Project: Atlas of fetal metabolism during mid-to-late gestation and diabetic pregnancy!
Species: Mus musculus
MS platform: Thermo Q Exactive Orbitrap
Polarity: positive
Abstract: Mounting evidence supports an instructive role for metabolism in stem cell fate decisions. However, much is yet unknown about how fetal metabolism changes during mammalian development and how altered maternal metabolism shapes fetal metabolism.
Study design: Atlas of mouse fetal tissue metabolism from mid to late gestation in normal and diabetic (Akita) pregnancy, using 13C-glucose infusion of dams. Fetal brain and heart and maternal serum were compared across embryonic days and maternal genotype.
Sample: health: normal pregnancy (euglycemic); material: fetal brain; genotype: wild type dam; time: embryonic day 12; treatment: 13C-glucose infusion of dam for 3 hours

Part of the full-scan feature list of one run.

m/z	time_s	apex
104.092	623	3.8e4
104.080	623	3.4e4
245.076	623	2.7e4
104.022	623	1.8e4
168.989	623	1.6e4
248.075	627	1.2e5
142.938	627	9.2e4
249.070	627	6.2e4
137.983	627	3.3e4
206.151	627	2.4e4
397.100	627	2.2e4
244.022	627	2.1e4
148.096	627	1.9e4
176.961	627	1.6e4
104.078	630	8.2e4
104.099	630	2.1e4
529.985	630	1.2e4
104.118	634	1.3e5
117.102	634	1.2e5
212.063	634	9.9e4
104.096	634	8.7e4
621.939	634	3.8e4
290.071	634	9.5e3
284.195	634	9.0e3
506.942	637	1.4e5
506.956	637	1.3e5
524.953	637	6.0e4
541.979	637	4.1e4
104.101	637	3.5e4
604.917	637	3.1e4
104.115	637	2.8e4
526.978	637	2.3e4
528.923	637	2.3e4
489.990	637	2.1e4
552.986	637	2.1e4
262.142	637	1.2e4
447.039	637	1.1e4
314.178	637	1.1e4
540.996	637	1.1e4
180.101	637	1.0e4
264.052	637	1.0e4
568.004	637	1.0e4
585.927	637	9.1e3
397.163	637	8.9e3
225.122	637	8.6e3
150.026	637	7.8e3
523.969	640	2.1e5
444.029	640	2.0e5
505.010	640	1.0e5
564.995	640	7.5e4
507.016	640	7.0e4
212.074	640	5.7e4
563.946	640	3.6e4
569.951	640	3.3e4
212.136	640	3.0e4
487.983	640	2.9e4
990.910	640	2.8e4
310.007	640	2.6e4
626.900	640	1.8e4
466.011	640	1.8e4
488.986	640	1.7e4
192.050	640	1.6e4
508.962	640	1.5e4
422.034	640	1.5e4
97.028	640	1.5e4
509.950	640	1.4e4
561.966	640	1.4e4
522.930	640	1.2e4
528.985	640	1.2e4
129.018	640	9.8e3
718.035	640	9.7e3
509.966	640	9.0e3
297.055	644	1.4e5
193.033	644	9.2e4
213.070	644	6.6e4
256.029	644	6.1e4
212.116	644	5.8e4
296.096	644	5.3e4
265.110	644	5.2e4
298.058	644	5.1e4
147.028	644	4.9e4
299.062	644	3.9e4
698.967	644	3.5e4
224.075	644	3.4e4
606.081	644	2.7e4
194.037	644	2.6e4
528.939	644	2.4e4
175.023	644	2.4e4
214.073	644	2.4e4
195.040	644	2.3e4
257.032	644	2.1e4
205.129	644	2.1e4
139.002	644	1.7e4
238.179	644	1.4e4
258.036	644	1.4e4
720.949	644	1.3e4
225.079	644	1.2e4
330.201	644	1.0e4
206.102	644	8.4e3
187.096	644	8.1e3
220.132	644	7.7e3
134.081	644	7.7e3
202.143	644	7.2e3
245.148	644	6.9e3
353.205	644	6.8e3
216.018	647	1.9e5
217.022	647	1.7e5
230.989	647	1.1e5
264.070	647	9.0e4
218.025	647	4.6e4
236.997	647	3.7e4
274.039	647	2.5e4
407.041	647	2.5e4
286.052	647	2.4e4
278.011	647	2.2e4
299.053	647	1.8e4
219.029	647	1.5e4
363.138	647	1.2e4
313.032	647	1.0e4
239.003	647	1.0e4
192.159	647	1.0e4
238.091	647	9.7e3
112.075	647	6.9e3
270.180	651	1.1e4
243.025	651	1.1e4
173.128	651	8.9e3
288.252	651	6.8e3
344.012	654	2.5e4
358.028	654	2.3e4
274.272	654	8.7e3
299.992	654	7.9e3
505.958	657	1.6e5
341.001	657	1.1e5
546.984	657	8.1e4
522.985	657	6.3e4
362.983	657	3.9e4
505.972	657	3.6e4
507.959	657	3.1e4
322.991	657	2.6e4
603.934	657	2.5e4
347.021	657	2.4e4
250.037	657	2.3e4
243.136	657	2.2e4
562.962	657	1.4e4
189.187	657	1.2e4
157.028	657	1.1e4
189.122	657	1.1e4
415.209	657	1.1e4
404.023	657	1.1e4
189.148	657	1.1e4
543.917	657	9.4e3
104.082	657	9.4e3
172.169	657	8.6e3
216.122	657	8.3e3
171.087	657	8.0e3
150.058	657	7.9e3
217.081	657	7.5e3
220.177	657	7.0e3
527.938	660	3.9e4
263.086	660	3.4e4
409.154	660	3.2e4
372.033	660	1.9e4
298.186	660	1.7e4
219.133	660	1.2e4
625.915	660	9.5e3
165.070	660	9.3e3
543.956	660	8.3e3
384.965	660	7.8e3
153.090	660	7.4e3
221.073	660	6.3e3
328.073	664	1.6e5
306.074	664	1.5e5
539.160	664	3.4e4
344.047	664	3.4e4
175.143	664	2.5e4
133.090	664	1.5e4
212.139	664	1.1e4
370.232	664	1.0e4
549.922	664	7.6e3
198.006	664	6.7e3
133.055	667	1.9e4
438.181	667	1.9e4
328.056	667	1.5e4
402.224	667	1.3e4
213.121	667	7.7e3
220.181	667	7.2e3
344.183	671	8.9e4
424.100	671	5.5e4
133.113	671	3.8e4
133.102	671	2.7e4
133.101	671	1.8e4
133.103	671	1.2e4
155.078	674	6.8e4
136.107	674	2.1e4
177.060	674	2.0e4
163.107	674	2.0e4
70.066	674	1.9e4
195.058	674	1.3e4
177.086	674	9.8e3
206.054	674	9.1e3
133.080	678	4.2e4
267.003	678	1.9e4
271.959	678	1.3e4
196.092	678	1.1e4
214.645	678	8.7e3
142.947	681	8.0e4
235.163	681	1.4e4
262.906	681	8.5e3
198.942	681	7.1e3
138.066	681	4.8e3
100.112	685	5.6e4
354.034	685	1.2e4
164.008	685	1.0e4
180.903	685	8.0e3
205.003	685	7.2e3
369.248	688	1.1e5
203.006	688	3.9e4
218.983	688	2.0e4
242.998	688	1.5e4
332.052	688	1.0e4
158.921	688	1.0e4
330.071	688	8.9e3
551.951	688	7.2e3
171.087	688	6.2e3
358.028	692	2.9e4
609.041	692	8.4e3
231.143	692	6.7e3
598.065	695	1.5e5
357.248	695	1.2e5
212.104	695	5.4e4
603.021	695	4.8e4
405.007	695	3.6e4
604.085	695	2.9e4
174.159	695	2.8e4
212.012	695	2.3e4
601.075	695	2.2e4
422.034	695	1.8e4
625.003	695	1.6e4
161.119	695	8.2e3
190.131	695	7.8e3
271.225	695	6.4e3
174.148	695	5.5e3
288.252	695	5.4e3
563.975	699	8.0e4
179.128	699	5.5e4
185.128	699	4.3e4
202.646	699	1.2e4
218.149	699	9.5e3
529.012	699	9.2e3
116.107	699	8.7e3
176.961	699	8.7e3
185.153	699	8.2e3
163.075	699	7.9e3
244.226	699	7.0e3
149.063	699	6.7e3
388.194	699	6.2e3
249.195	699	5.8e3
227.199	699	5.5e3
299.256	699	5.1e3
523.995	702	2.2e5
372.214	702	1.0e5
212.058	702	5.4e4
183.110	702	3.9e4
562.991	702	3.8e4
586.991	702	3.7e4
545.977	702	3.5e4
581.001	702	2.4e4
585.957	702	2.3e4
205.092	702	1.7e4
643.939	702	1.3e4
665.922	702	1.1e4
250.179	702	7.6e3
104.042	702	5.5e3
196.117	702	5.5e3
150.066	702	5.4e3
243.157	706	3.1e4
545.962	706	2.1e4
162.125	706	1.8e4
161.104	706	1.8e4
188.138	706	1.4e4
527.005	706	1.4e4
567.943	706	9.2e3
567.960	706	8.5e3
281.086	706	7.6e3
541.022	706	7.5e3
317.152	706	6.2e3
183.974	706	6.1e3
118.090	706	5.9e3
104.074	706	5.8e3
583.923	706	5.5e3
254.160	709	1.0e4
621.566	709	7.7e3
206.138	709	5.9e3
406.221	709	5.5e3
207.133	713	2.4e4
197.008	713	9.9e3
205.117	713	7.7e3
260.009	713	7.3e3
178.985	713	7.1e3
164.929	716	3.3e4
144.927	716	2.0e4
160.107	716	1.8e4
274.056	716	1.7e4
168.945	716	1.6e4
487.211	716	1.4e4
222.920	716	1.2e4
277.093	716	9.1e3
297.959	716	8.3e3
136.949	716	8.2e3
221.016	716	8.0e3
244.032	716	7.6e3
96.957	716	6.6e3
226.179	716	6.5e3
217.081	716	5.0e3
223.985	716	4.7e3
325.159	720	1.0e5
137.983	720	2.4e4
347.140	720	2.2e4
163.032	720	1.9e4
223.953	720	1.8e4
220.924	720	1.8e4
162.928	720	1.5e4
202.921	720	1.2e4
212.032	720	1.1e4
193.001	720	8.1e3
226.935	720	7.9e3
184.888	720	5.8e3
242.906	720	5.6e3
312.999	720	4.6e3
128.953	723	4.7e4
120.972	723	3.0e4
186.943	723	2.7e4
203.149	723	2.3e4
256.058	723	1.9e4
201.972	723	1.8e4
217.949	723	1.5e4
203.955	723	1.3e4
405.197	723	1.0e4
239.931	723	8.2e3
202.068	723	7.1e3
186.911	723	6.2e3
193.094	727	4.5e4
122.006	727	3.9e4
261.120	727	3.5e4
209.068	727	2.2e4
162.906	727	1.1e4
198.000	727	1.0e4
274.993	727	5.6e3
291.067	730	1.0e4
219.982	730	1.0e4
274.175	730	7.4e3
166.974	730	7.0e3
216.066	734	1.1e4
113.071	734	6.1e3
84.081	737	5.0e4
231.068	737	3.8e4
266.077	737	2.6e4
249.066	737	2.6e4
212.111	737	1.9e4
311.034	737	1.3e4
211.071	737	1.2e4
264.158	737	1.1e4
150.026	737	6.4e3
156.990	737	5.7e3
191.076	741	2.4e5
147.092	741	1.8e5
147.065	741	1.1e5
250.050	741	1.0e5
315.199	741	8.3e4
185.068	741	7.8e4
209.074	741	6.9e4
251.134	741	6.1e4
337.180	741	5.3e4
226.085	741	3.9e4
359.162	741	3.7e4
337.168	741	3.7e4
267.111	741	3.6e4
267.070	741	3.5e4
289.052	741	3.3e4
212.137	741	3.2e4
423.181	741	2.9e4
207.050	741	2.6e4
212.175	741	2.5e4
399.142	741	2.4e4
267.058	741	2.3e4
207.091	741	1.9e4
363.045	741	1.8e4
285.068	741	1.2e4
225.051	741	1.2e4
380.169	741	1.1e4
200.200	741	7.1e3
315.186	744	7.6e4
210.108	744	6.0e4
147.087	744	5.7e4
212.114	744	4.7e4
147.137	744	4.7e4
340.188	744	4.4e4
317.217	744	3.6e4
413.162	744	3.2e4
331.163	744	2.6e4
